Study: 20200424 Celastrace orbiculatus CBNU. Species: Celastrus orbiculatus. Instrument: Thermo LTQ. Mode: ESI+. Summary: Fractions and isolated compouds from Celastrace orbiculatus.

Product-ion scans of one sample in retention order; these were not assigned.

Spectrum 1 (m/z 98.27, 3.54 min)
89.30 [100]
98.31 [74]

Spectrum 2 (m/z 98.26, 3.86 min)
88.78 [10]
89.39 [75]
98.20 [100]

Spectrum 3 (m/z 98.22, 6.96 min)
89.27 [100]
98.39 [72]

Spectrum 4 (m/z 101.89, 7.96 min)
81.32 [76]
90.30 [100]
99.23 [11]

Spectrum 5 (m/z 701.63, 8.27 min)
457.41 [1]
458.51 [1]
591.63 [2]
657.65 [2]
658.80 [2]
683.62 [12]
684.73 [10]
701.64 [100]

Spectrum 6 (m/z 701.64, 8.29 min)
457.46 [1]
493.49 [1]
591.65 [1]
657.69 [3]
658.79 [1]
683.64 [12]
684.66 [5]
701.63 [100]

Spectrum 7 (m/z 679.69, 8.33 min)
209.08 [5]
336.40 [5]
435.44 [17]
436.44 [6]
452.47 [4]
453.54 [4]
661.66 [100]
662.63 [35]

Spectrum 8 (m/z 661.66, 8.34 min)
209.16 [6]
210.20 [7]
309.37 [6]
326.47 [24]
336.27 [27]
337.31 [15]
417.47 [5]
434.54 [5]
435.51 [24]
436.45 [36]
452.45 [73]
453.53 [17]
535.80 [6]
561.58 [11]
562.63 [55]
563.55 [9]
643.62 [100]
644.75 [19]

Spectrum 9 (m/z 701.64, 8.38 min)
457.46 [1]
458.45 [1]
493.53 [1]
591.57 [1]
592.64 [1]
657.68 [2]
658.77 [2]
683.63 [11]
684.76 [10]
701.67 [100]

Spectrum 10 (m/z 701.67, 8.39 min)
457.52 [1]
591.73 [1]
657.64 [2]
658.71 [1]
683.62 [10]
684.76 [6]
701.66 [100]

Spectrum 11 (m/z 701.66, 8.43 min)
457.42 [2]
458.48 [1]
591.62 [1]
592.60 [1]
657.68 [2]
658.72 [1]
683.63 [11]
684.64 [10]
701.64 [100]

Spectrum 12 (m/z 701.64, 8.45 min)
457.39 [1]
493.56 [1]
591.61 [1]
657.60 [2]
658.75 [1]
683.69 [10]
684.72 [6]
701.63 [100]

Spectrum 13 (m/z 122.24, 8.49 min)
78.86 [4]
80.77 [7]
100.99 [8]
101.88 [100]
104.92 [6]
110.12 [16]
110.81 [17]

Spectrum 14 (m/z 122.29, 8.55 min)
80.82 [5]
101.83 [100]
110.17 [12]
110.81 [15]

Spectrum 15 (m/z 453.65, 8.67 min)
210.16 [5]
337.27 [7]
340.22 [10]
390.09 [21]
435.53 [5]
444.64 [100]
445.48 [9]

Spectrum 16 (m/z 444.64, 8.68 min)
209.13 [6]
210.06 [13]
226.16 [10]
227.28 [4]
326.37 [6]
331.53 [19]
336.23 [20]
337.24 [7]
339.97 [4]
381.16 [18]
395.01 [43]
435.61 [100]
436.48 [12]

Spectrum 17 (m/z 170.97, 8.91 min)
96.96 [11]
106.98 [7]
124.97 [100]
134.97 [31]
143.03 [13]
152.95 [35]

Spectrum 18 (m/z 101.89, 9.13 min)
81.41 [78]
90.22 [100]
99.19 [11]

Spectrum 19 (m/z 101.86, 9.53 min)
81.37 [79]
90.21 [100]
99.17 [10]

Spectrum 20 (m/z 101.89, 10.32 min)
81.36 [76]
90.23 [100]
99.13 [10]

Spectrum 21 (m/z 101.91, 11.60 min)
81.38 [88]
90.33 [100]
99.22 [11]

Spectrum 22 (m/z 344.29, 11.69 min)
195.02 [10]
211.09 [12]
213.05 [7]
217.15 [5]
223.09 [4]
251.15 [22]
263.26 [5]
273.24 [30]
291.17 [100]
309.18 [66]
327.25 [13]

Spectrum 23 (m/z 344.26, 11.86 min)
114.91 [4]
171.05 [5]
195.12 [11]
211.06 [35]
212.98 [6]
217.18 [10]
229.11 [4]
251.14 [20]
255.22 [5]
263.23 [8]
273.20 [35]
291.20 [100]
309.18 [84]
327.15 [7]

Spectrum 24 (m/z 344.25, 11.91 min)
171.07 [4]
193.14 [5]
195.03 [7]
211.07 [100]
217.19 [5]
229.03 [17]
240.24 [14]
241.27 [6]
251.21 [10]
273.24 [25]
291.17 [64]
309.20 [55]
327.26 [8]

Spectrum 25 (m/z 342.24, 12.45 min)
211.14 [14]
237.17 [6]
239.14 [4]
249.19 [7]
257.10 [11]
267.14 [29]
271.25 [26]
289.19 [82]
307.22 [63]
325.12 [100]

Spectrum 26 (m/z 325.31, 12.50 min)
153.02 [5]
249.13 [6]
251.15 [6]
267.17 [29]
271.26 [17]
289.20 [58]
307.20 [100]

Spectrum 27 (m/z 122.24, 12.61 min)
80.81 [7]
101.87 [100]
104.81 [5]
110.06 [11]
110.83 [12]

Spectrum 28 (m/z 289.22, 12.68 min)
90.91 [5]
118.94 [6]
144.96 [4]
147.04 [14]
158.93 [55]
160.99 [26]
171.10 [9]
172.99 [14]
185.06 [7]
189.05 [30]
201.03 [6]
233.19 [11]
243.13 [8]
253.24 [7]
261.18 [10]
271.19 [100]

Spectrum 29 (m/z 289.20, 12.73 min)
90.94 [5]
144.98 [4]
147.02 [16]
158.93 [53]
161.02 [23]
171.05 [10]
173.06 [9]
185.08 [5]
189.04 [31]
215.18 [4]
233.20 [11]
243.22 [7]
253.23 [8]
261.21 [9]
271.18 [100]

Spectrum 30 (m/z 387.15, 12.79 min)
118.93 [18]
126.94 [32]
137.00 [9]
144.88 [11]
202.99 [5]
233.09 [19]
245.11 [12]
263.02 [53]
265.19 [29]
281.11 [100]
369.22 [30]
